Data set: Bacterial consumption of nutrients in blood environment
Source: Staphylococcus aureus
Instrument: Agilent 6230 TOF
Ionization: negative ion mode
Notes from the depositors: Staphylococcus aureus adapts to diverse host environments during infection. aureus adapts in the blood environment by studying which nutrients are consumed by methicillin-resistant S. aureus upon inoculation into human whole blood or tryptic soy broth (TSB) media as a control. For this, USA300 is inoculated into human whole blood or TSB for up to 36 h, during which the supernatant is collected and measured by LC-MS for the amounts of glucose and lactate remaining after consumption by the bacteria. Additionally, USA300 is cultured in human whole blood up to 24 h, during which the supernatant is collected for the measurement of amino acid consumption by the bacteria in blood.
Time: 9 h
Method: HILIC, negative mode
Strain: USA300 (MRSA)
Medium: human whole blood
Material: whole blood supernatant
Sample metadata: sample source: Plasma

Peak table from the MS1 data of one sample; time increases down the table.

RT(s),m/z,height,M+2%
1189,342.993,8.1e3,-
1189,486.869,8.0e3,-
1189,318.929,6.5e3,-
1189,177.945,6.3e3,-
1189,534.858,6.0e3,-
1190,470.866,6.4e3,-
1191,346.908,1.1e4,-
1191,276.921,6.8e3,-
1191,528.837,6.0e3,-
1192,306.925,1.0e4,-
1192,424.888,6.5e3,-
1193,148.951,1.1e4,-
1193,262.929,9.8e3,-
1193,195.939,6.5e3,-
1194,462.849,7.5e3,-
1195,196.944,1.1e4,-
1195,312.907,8.0e3,-
1197,444.890,8.9e3,-
1197,289.938,8.4e3,-
1197,466.877,7.4e3,-
1199,281.005,9.9e3,-
1199,422.859,6.0e3,-
1200,175.964,8.1e3,-
1201,284.946,7.4e3,-
1201,524.829,6.6e3,-
1202,231.956,6.5e3,-
1203,484.872,6.8e3,-
1203,396.909,6.6e3,-
1203,195.939,6.3e3,-
1204,456.871,6.4e3,-
1205,514.845,6.0e3,-
1206,506.867,8.6e3,-
1206,317.941,7.1e3,-
1206,336.926,6.7e3,-
1206,474.880,6.7e3,-
1207,190.930,8.0e3,-
1208,276.925,6.9e3,-
1208,236.947,6.8e3,-
1209,116.955,7.7e3,-
1209,500.852,6.4e3,-
1209,448.860,6.1e3,-
1210,212.959,1.4e4,-
1210,352.913,7.9e3,-
1210,434.869,7.2e3,-
1210,318.929,6.8e3,-
1210,252.934,6.5e3,-
1210,456.874,6.4e3,-
1210,360.890,6.1e3,-
1212,466.873,7.4e3,-
1212,470.866,6.8e3,-
1212,222.953,6.4e3,-
1213,196.947,1.1e4,-
1213,436.876,7.3e3,-
1213,516.826,6.3e3,-
1214,362.887,1.6e4,-
1214,289.942,8.7e3,-
1214,294.896,7.5e3,-
1215,290.935,1.0e4,-
1215,446.883,6.9e3,-
1218,530.829,6.6e3,-
1218,484.875,6.4e3,-
1219,196.949,1.0e4,-
1219,281.005,9.7e3,-
1219,294.946,7.4e3,-
1219,258.920,7.3e3,-
1220,262.931,1.0e4,-
1220,500.856,6.6e3,-
1221,281.939,8.2e3,-
1222,211.958,1.2e4,-
1222,376.909,1.1e4,-
1223,395.917,7.7e3,-
1223,460.873,6.3e3,-
1223,498.840,6.0e3,-
1225,155.006,3.2e4,-
1225,500.850,6.9e3,-
1226,209.954,1.8e4,-
1226,1021.623,1.2e4,-
1226,352.919,8.8e3,-
1227,211.955,9.9e3,-
1227,289.942,9.8e3,-
1227,206.959,7.1e3,-
1227,448.862,6.0e3,-
1228,262.928,9.7e3,-
1228,294.895,8.4e3,-
1228,318.932,6.6e3,-
1228,282.999,6.3e3,-
1229,656.872,6.9e3,-
1229,446.881,6.6e3,-
1229,524.829,6.5e3,-
1230,460.867,7.1e3,-
1230,446.876,6.7e3,-
1230,582.842,6.3e3,-
1231,346.908,1.2e4,-
1231,466.875,7.6e3,-
1231,322.925,6.6e3,-
1232,127.985,9.0e3,-
1233,1037.992,8.2e3,-
1233,258.921,7.9e3,-
1233,294.946,7.7e3,-
1234,250.960,9.4e3,-
1234,338.901,7.2e3,-
1234,522.836,6.6e3,-
1234,335.929,6.1e3,-
1235,486.862,6.8e3,-
1235,443.897,6.4e3,-
1235,422.858,5.9e3,-
1236,444.887,8.2e3,-
1236,460.865,6.6e3,-
1237,436.879,8.0e3,-
1237,424.889,6.8e3,-
1237,500.855,6.2e3,-
1237,434.867,6.0e3,-
1237,514.843,5.9e3,-
1238,111.859,1.2e4,-
1238,505.879,6.2e3,-
1238,582.850,6.2e3,-
1239,113.536,7.1e3,-
1240,550.862,9.2e3,-
1240,236.947,7.6e3,-
1240,276.923,7.5e3,-
1240,544.835,6.6e3,-
1240,206.963,6.5e3,-
1240,516.831,5.9e3,-
1241,398.905,7.5e3,-
1241,221.957,7.2e3,-
1241,195.934,6.3e3,-
1242,474.879,7.2e3,-
1242,582.832,5.9e3,-
1244,160.973,1.0e4,-
1244,452.858,7.3e3,-
1244,468.868,6.2e3,-
1244,505.877,6.0e3,-
1244,454.855,5.9e3,-
1245,283.002,8.6e3,-
1245,460.868,7.6e3,-
1245,360.888,6.5e3,-
1246,171.064,7.5e3,-
1246,338.904,6.0e3,-
1247,440.879,9.5e3,-
1247,490.870,8.5e3,-
1247,322.920,7.9e3,-
1247,482.856,6.0e3,-
1248,211.960,9.5e3,-
1249,90.135,1.5e4,-
1249,388.885,1.0e4,-
1249,318.932,6.3e3,-
1249,190.932,6.0e3,-
1250,209.969,1.8e4,-
1250,209.933,1.7e4,-
1250,522.830,8.8e3,-
1250,312.904,7.5e3,-
1250,470.869,7.2e3,-
1251,486.870,7.8e3,-
1251,582.844,7.1e3,-
1252,490.878,7.8e3,-
1252,206.959,6.3e3,-
1253,252.932,7.0e3,-
1254,342.992,8.9e3,-
1254,116.956,6.1e3,-
1255,1021.633,1.2e4,-
1255,322.922,7.2e3,-
1255,335.930,6.5e3,-
1255,400.897,5.9e3,-
1256,484.868,7.6e3,-
1256,289.939,7.6e3,-
1256,456.876,7.1e3,-
1257,338.901,6.6e3,-
1257,582.834,6.4e3,-
1258,209.954,1.8e4,-
1258,362.884,1.6e4,-
1258,195.939,6.9e3,-
1259,398.902,8.4e3,-
1259,474.877,6.6e3,-
1260,356.914,1.0e4,-
1260,281.005,9.7e3,-
1260,240.935,9.3e3,-
1260,506.867,7.7e3,-
1260,500.854,7.1e3,-
1261,360.886,6.9e3,-
1261,454.864,6.8e3,-
1261,482.857,6.2e3,-
1262,284.944,7.2e3,-
1262,446.874,6.4e3,-
1263,258.924,7.3e3,-
1263,318.927,6.1e3,-
1264,262.930,9.9e3,-
1264,440.875,8.1e3,-
1264,294.897,6.7e3,-
1264,534.847,6.1e3,-
1265,522.834,7.6e3,-
1265,195.935,6.3e3,-
1265,544.839,6.3e3,-
1266,211.956,9.5e3,-
1266,312.905,7.0e3,-
1266,122.975,6.3e3,-
1267,289.938,7.9e3,-
1267,252.931,6.4e3,-
1267,235.032,6.3e3,-
1268,196.944,1.2e4,-
1268,290.938,1.1e4,-
1268,234.917,8.6e3,-
1268,398.904,8.0e3,-
1268,354.916,7.4e3,-
1268,486.868,7.4e3,-
1268,464.848,6.7e3,-
1268,484.878,6.2e3,-
1269,209.953,1.8e4,-
1270,1022.508,8.8e3,-
1270,206.958,7.6e3,-
1271,205.960,8.1e3,-
1271,276.925,7.1e3,-
1271,335.927,6.2e3,-
1272,1021.620,1.2e4,-
1272,1038.005,8.9e3,-
1273,258.920,7.9e3,-
1274,116.956,6.3e3,-
1275,342.993,7.9e3,-
1276,209.969,1.8e4,-
1276,318.931,6.6e3,-
1277,454.863,6.9e3,-
1277,498.837,6.1e3,-
1278,90.127,1.5e4,-
1278,352.916,8.7e3,-
1278,195.932,6.2e3,-
1279,111.863,1.3e4,-
1279,444.893,8.4e3,-
1279,352.910,6.7e3,-
1280,444.883,7.7e3,-
1281,474.882,7.2e3,-
1282,446.875,7.0e3,-
1283,466.871,7.8e3,-
1285,196.949,1.1e4,-
1285,338.902,6.2e3,-
1286,236.946,7.2e3,-
1286,484.873,7.0e3,-
1286,524.829,6.6e3,-
1287,490.871,8.2e3,-
1287,205.962,7.1e3,-
1288,211.959,1.0e4,-
1288,289.942,9.6e3,-
1288,544.835,6.5e3,-
1289,155.005,2.9e4,-
1290,283.001,7.2e3,-
1290,514.847,6.0e3,-
1291,284.944,6.7e3,-
1292,128.974,1.5e4,-
1292,234.919,8.0e3,-
1292,532.833,7.3e3,-
1293,362.934,8.9e3,-
1293,322.922,7.1e3,-
1293,528.839,6.4e3,-
1294,462.848,7.0e3,-
1294,424.893,6.1e3,-
1295,436.876,8.0e3,-
1295,336.919,5.9e3,-
1296,1038.000,8.0e3,-
1296,252.938,7.1e3,-
1297,422.856,6.7e3,-
1297,424.887,5.8e3,-
1298,338.899,7.0e3,-
1298,236.951,7.0e3,-
1298,462.851,6.1e3,-
1298,534.850,5.9e3,-
1299,90.131,1.4e4,-
1300,530.828,7.1e3,-
1301,294.946,7.5e3,-
1301,294.895,7.4e3,-
1302,444.888,7.9e3,-
1302,360.888,6.9e3,-
1303,500.853,7.0e3,-
1304,484.872,6.7e3,-
1304,456.871,5.9e3,-
1304,299.934,5.8e3,-
1305,452.855,6.7e3,-
1306,209.969,1.8e4,-
1306,290.936,1.1e4,-
1307,1021.622,1.2e4,-
1307,211.962,1.0e4,-
1308,209.933,1.8e4,-
1308,281.943,8.8e3,-
1308,522.833,8.6e3,-
1308,530.825,7.4e3,-
1308,284.947,7.3e3,-
1308,462.851,7.0e3,-
1308,532.830,6.5e3,-
1308,468.868,6.2e3,-
1308,498.840,6.1e3,-
1311,209.957,2.1e4,-
1311,346.908,1.2e4,-
1311,312.907,7.9e3,-
1311,466.871,6.9e3,-
1311,528.846,6.1e3,-
1311,598.803,5.9e3,-
1312,221.956,8.4e3,-
1312,236.948,7.4e3,-
1312,338.899,6.2e3,-
1313,155.004,3.0e4,-
1314,196.948,1.0e4,-
1314,582.835,6.8e3,-
1314,505.882,6.7e3,-
1315,460.866,7.2e3,-
1316,168.981,1.1e4,-
1316,240.933,1.0e4,-
1318,262.930,1.0e4,-
1318,281.940,1.0e4,-
1318,374.904,7.3e3,-
1318,452.860,6.4e3,-
1320,234.917,8.8e3,-
1320,335.924,6.3e3,-
1320,528.840,6.0e3,-
1321,362.883,1.6e4,-
1321,438.881,1.1e4,-
1321,252.932,7.2e3,-
1321,116.954,6.5e3,-
1321,468.860,6.4e3,-
1322,240.930,8.3e3,-
1322,231.955,6.8e3,-
1322,338.901,6.4e3,-
1323,486.867,7.8e3,-
1323,420.864,5.9e3,-
1325,352.917,8.4e3,-
1325,276.927,6.1e3,-
1326,346.909,1.2e4,-
1327,195.939,7.7e3,-
1328,281.006,1.0e4,-
1328,490.876,8.4e3,-
1328,344.912,6.0e3,-
1329,506.869,1.0e4,-
1329,205.959,7.3e3,-
1329,294.947,6.7e3,-
1330,211.960,9.4e3,-
1330,522.832,8.4e3,-
1330,424.885,6.3e3,-
1331,128.978,1.3e4,-
1331,258.921,8.1e3,-
1331,484.872,7.4e3,-
1331,396.909,6.8e3,-
1331,222.954,6.3e3,-
1332,209.953,1.9e4,-
1332,206.960,7.3e3,-
1332,236.948,7.0e3,-
1333,252.934,7.8e3,-
1334,368.899,1.3e4,-
1334,351.929,8.7e3,-
1334,448.859,6.6e3,-
1335,90.134,1.5e4,-
1335,354.924,9.0e3,-
1335,234.918,8.0e3,-
1336,196.944,1.1e4,-
1336,395.916,7.7e3,-
1336,195.936,7.3e3,-
1336,456.877,6.5e3,-
1336,396.912,6.4e3,-
1336,524.832,6.2e3,-
1336,336.924,6.0e3,-
1338,482.863,6.5e3,-
1338,360.882,6.0e3,-
1339,289.940,1.0e4,-
1339,196.949,9.8e3,-
1339,474.879,7.7e3,-
1339,318.931,7.4e3,-
1340,466.870,6.5e3,-
1340,235.032,6.0e3,-
1342,209.956,1.9e4,-
1342,294.947,7.9e3,-
1342,284.943,7.9e3,-
1342,582.843,7.2e3,-
1343,506.865,8.3e3,-
1343,454.859,6.9e3,-
1343,424.896,6.9e3,-
1344,414.887,9.3e3,-
1345,155.005,3.0e4,-
1346,362.931,8.6e3,-
1346,276.923,8.0e3,-
1346,236.950,6.9e3,-
1347,190.934,6.3e3,-
1348,444.889,8.6e3,-
1348,322.919,7.5e3,-
1348,590.804,6.1e3,-
1349,240.932,1.1e4,-
1349,440.878,9.0e3,-
1349,276.928,6.8e3,-
1349,514.848,6.6e3,-
1349,460.862,6.4e3,-
1350,168.982,7.6e3,-
1351,516.829,6.0e3,-
1351,443.898,5.9e3,-
1352,474.872,6.8e3,-
1353,354.920,8.1e3,-
1353,342.988,7.4e3,-
1353,322.923,7.3e3,-
1354,155.007,3.0e4,-
1354,490.880,8.7e3,-
1354,470.867,7.8e3,-
1354,290.998,6.0e3,-
1355,206.958,8.6e3,-
1355,252.932,6.5e3,-
1356,258.923,7.8e3,-
1357,506.861,8.2e3,-
1357,524.828,7.1e3,-
